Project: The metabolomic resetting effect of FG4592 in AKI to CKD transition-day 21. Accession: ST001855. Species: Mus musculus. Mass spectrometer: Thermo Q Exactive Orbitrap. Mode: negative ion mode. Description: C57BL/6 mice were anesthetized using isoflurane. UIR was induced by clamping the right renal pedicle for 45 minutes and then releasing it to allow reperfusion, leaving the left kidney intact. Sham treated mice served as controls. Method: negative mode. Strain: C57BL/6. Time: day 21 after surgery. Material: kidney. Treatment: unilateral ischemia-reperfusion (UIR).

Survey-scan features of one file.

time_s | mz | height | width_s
518 | 415.198 | 6.3e4 | 8
518 | 418.136 | 5.9e4 | 4
519 | 627.410 | 3.9e4 | 3
519 | 109.003 | 5.4e5 | 3
519 | 136.998 | 2.0e5 | 32
519 | 132.899 | 9.0e4 | 59
520 | 124.039 | 3.4e5 | 2
520 | 112.984 | 6.6e5 | 71
520 | 87.007 | 4.4e5 | 11
521 | 164.071 | 7.5e5 | 7
521 | 381.102 | 9.4e4 | 3
522 | 453.191 | 3.5e4 | 18
522 | 131.034 | 2.7e5 | 3
522 | 116.034 | 2.5e5 | 12
522 | 309.102 | 4.9e4 | 7
523 | 109.003 | 5.4e5 | 4
523 | 143.914 | 2.4e5 | 9
523 | 273.171 | 7.6e4 | 14
523 | 373.151 | 6.4e4 | 3
523 | 225.007 | 3.4e4 | 3
523 | 136.890 | 4.9e5 | 26
523 | 137.023 | 3.3e5 | 3
523 | 121.028 | 3.0e5 | 5
523 | 348.149 | 1.5e5 | 3
523 | 162.981 | 3.3e4 | 21
523 | 124.039 | 3.6e5 | 4
523 | 188.035 | 3.4e4 | 10
525 | 433.228 | 1.6e5 | 19
525 | 469.154 | 1.2e5 | 13
525 | 371.245 | 3.9e4 | 7
525 | 131.034 | 2.9e5 | 2
525 | 353.155 | 8.7e4 | 3
526 | 269.140 | 4.0e4 | 16
527 | 109.003 | 5.9e5 | 9
527 | 124.039 | 3.5e5 | 8
527 | 143.914 | 2.4e5 | 11
527 | 323.125 | 3.6e4 | 3
527 | 131.034 | 2.7e5 | 4
527 | 135.894 | 2.0e5 | 75
527 | 291.001 | 4.0e4 | 4
527 | 198.113 | 3.5e4 | 5
527 | 308.993 | 3.5e4 | 19
528 | 122.023 | 4.9e5 | 6
529 | 437.217 | 7.2e4 | 13
529 | 389.059 | 5.3e4 | 4
530 | 191.068 | 5.9e5 | 4
530 | 150.888 | 4.0e4 | 35
531 | 131.034 | 2.5e5 | 2
531 | 151.039 | 1.7e5 | 8
531 | 136.016 | 3.6e4 | 4
531 | 137.023 | 3.2e5 | 50
531 | 116.034 | 2.7e5 | 46
532 | 142.050 | 3.8e5 | 43
532 | 286.167 | 9.3e4 | 5
533 | 164.071 | 7.9e5 | 14
533 | 260.097 | 1.2e5 | 4
533 | 219.059 | 3.8e4 | 4
533 | 255.114 | 3.6e4 | 7
533 | 432.225 | 7.4e5 | 19
533 | 262.112 | 7.0e4 | 4
533 | 395.165 | 4.4e4 | 3
533 | 251.104 | 3.5e4 | 4
534 | 405.206 | 4.0e5 | 19
534 | 124.039 | 3.2e5 | 2
534 | 371.235 | 9.5e4 | 19
534 | 414.214 | 8.3e4 | 4
534 | 229.144 | 6.2e4 | 21
535 | 202.090 | 1.2e5 | 3
535 | 253.145 | 4.9e4 | 7
535 | 343.224 | 4.8e4 | 4
535 | 227.129 | 1.1e5 | 20
535 | 277.147 | 5.7e4 | 12
535 | 472.239 | 3.6e4 | 9
536 | 200.129 | 1.3e5 | 4
536 | 222.113 | 1.0e5 | 5
536 | 431.229 | 5.0e4 | 9
536 | 285.089 | 3.7e4 | 3
536 | 657.281 | 3.7e4 | 10
536 | 361.203 | 7.7e4 | 4
536 | 387.240 | 7.4e4 | 5
536 | 181.086 | 4.1e4 | 10
537 | 986.457 | 4.3e4 | 5
537 | 305.161 | 5.8e4 | 4
537 | 986.693 | 5.5e4 | 2
537 | 174.955 | 8.0e5 | 22
537 | 146.960 | 1.2e5 | 21
537 | 337.039 | 7.1e4 | 4
537 | 932.045 | 5.3e4 | 2
537 | 242.944 | 4.7e4 | 31
537 | 376.115 | 3.4e4 | 6
538 | 207.069 | 3.8e4 | 4
538 | 243.160 | 5.6e4 | 23
538 | 109.003 | 5.3e5 | 5
538 | 87.007 | 4.3e5 | 18
538 | 141.923 | 1.4e5 | 6
538 | 243.124 | 7.4e4 | 9
538 | 986.753 | 5.6e4 | 3
539 | 300.182 | 1.3e5 | 10
539 | 173.117 | 1.1e5 | 42
539 | 275.187 | 4.8e4 | 7
539 | 215.129 | 4.6e4 | 27
539 | 298.167 | 4.5e4 | 5
539 | 313.120 | 7.5e5 | 7
539 | 124.039 | 3.5e5 | 8
539 | 130.050 | 3.1e5 | 494
539 | 401.219 | 6.1e4 | 8
539 | 241.145 | 4.9e4 | 20
539 | 164.926 | 4.1e4 | 22
540 | 464.184 | 8.7e4 | 21
540 | 986.575 | 4.6e4 | 8
541 | 357.240 | 5.8e5 | 5
541 | 420.236 | 2.6e5 | 5
541 | 410.222 | 2.4e5 | 4
541 | 409.224 | 6.4e4 | 4
541 | 183.102 | 3.3e4 | 30
541 | 148.043 | 3.1e5 | 133
541 | 393.217 | 5.9e4 | 5
542 | 141.923 | 2.2e5 | 3
542 | 145.050 | 1.9e5 | 140
542 | 986.809 | 4.6e4 | 4
542 | 421.138 | 4.2e4 | 4
542 | 411.109 | 4.0e4 | 3
542 | 931.875 | 7.5e4 | 2
542 | 986.515 | 6.4e4 | 5
542 | 375.132 | 6.4e4 | 4
542 | 186.076 | 4.2e4 | 20
543 | 122.023 | 5.2e5 | 16
543 | 224.129 | 2.4e5 | 6
543 | 255.160 | 5.1e4 | 8
544 | 109.003 | 5.4e5 | 5
544 | 174.055 | 8.9e4 | 4
545 | 383.212 | 3.3e5 | 5
545 | 401.089 | 5.5e4 | 4
546 | 141.923 | 3.5e5 | 4
546 | 180.989 | 6.7e4 | 12
546 | 367.213 | 5.6e4 | 19
546 | 189.076 | 4.0e4 | 30
547 | 349.003 | 2.1e5 | 4
547 | 240.994 | 8.1e4 | 3
547 | 414.214 | 5.8e4 | 4
547 | 109.003 | 6.4e5 | 4
547 | 244.986 | 1.2e5 | 13
548 | 447.188 | 6.3e4 | 6
548 | 406.022 | 4.9e4 | 4
548 | 122.023 | 4.7e5 | 10
548 | 986.456 | 4.9e4 | 7
549 | 316.213 | 5.3e4 | 10
550 | 124.039 | 3.5e5 | 5
550 | 606.246 | 5.9e4 | 4
550 | 245.049 | 4.1e4 | 5
550 | 482.223 | 3.5e4 | 11
550 | 316.123 | 3.4e4 | 6
550 | 465.146 | 1.5e5 | 4
551 | 171.065 | 6.1e4 | 317
551 | 294.139 | 5.6e4 | 4
551 | 225.080 | 3.4e4 | 3
551 | 229.054 | 1.3e5 | 6
551 | 174.055 | 7.1e4 | 5
551 | 355.141 | 5.2e4 | 4
551 | 134.895 | 3.3e4 | 18
553 | 347.244 | 4.1e4 | 8
553 | 315.175 | 1.2e5 | 4
553 | 337.039 | 7.0e4 | 4
553 | 607.253 | 5.8e4 | 4
553 | 269.140 | 4.9e4 | 5
554 | 124.039 | 3.5e5 | 5
554 | 387.240 | 5.2e4 | 12
554 | 286.095 | 4.9e4 | 4
554 | 256.156 | 4.1e4 | 4
555 | 349.003 | 2.3e5 | 4
555 | 131.034 | 3.1e5 | 20
555 | 222.113 | 2.7e5 | 4
555 | 371.135 | 7.8e4 | 4
555 | 986.692 | 3.3e4 | 9
556 | 314.124 | 1.4e5 | 7
556 | 341.115 | 7.6e4 | 7
557 | 122.023 | 4.6e5 | 2
557 | 387.203 | 1.8e5 | 4
557 | 313.120 | 7.1e5 | 7
557 | 124.039 | 3.4e5 | 2
557 | 327.136 | 5.5e4 | 6
557 | 371.245 | 3.8e4 | 9
557 | 343.140 | 7.7e4 | 4
559 | 109.003 | 6.2e5 | 3
559 | 272.898 | 3.5e4 | 4
559 | 122.023 | 5.4e5 | 7
559 | 121.028 | 3.3e5 | 39
559 | 136.998 | 2.3e5 | 33
559 | 185.118 | 5.9e4 | 24
559 | 420.125 | 3.6e4 | 3
560 | 124.039 | 3.5e5 | 9
560 | 321.044 | 7.4e4 | 4
560 | 351.054 | 4.9e4 | 4
560 | 151.025 | 3.3e5 | 29
560 | 131.034 | 3.1e5 | 18
560 | 248.129 | 3.9e4 | 4
560 | 118.050 | 2.9e5 | 39
561 | 109.003 | 6.9e5 | 2
561 | 87.007 | 4.4e5 | 15
561 | 151.025 | 3.1e5 | 2
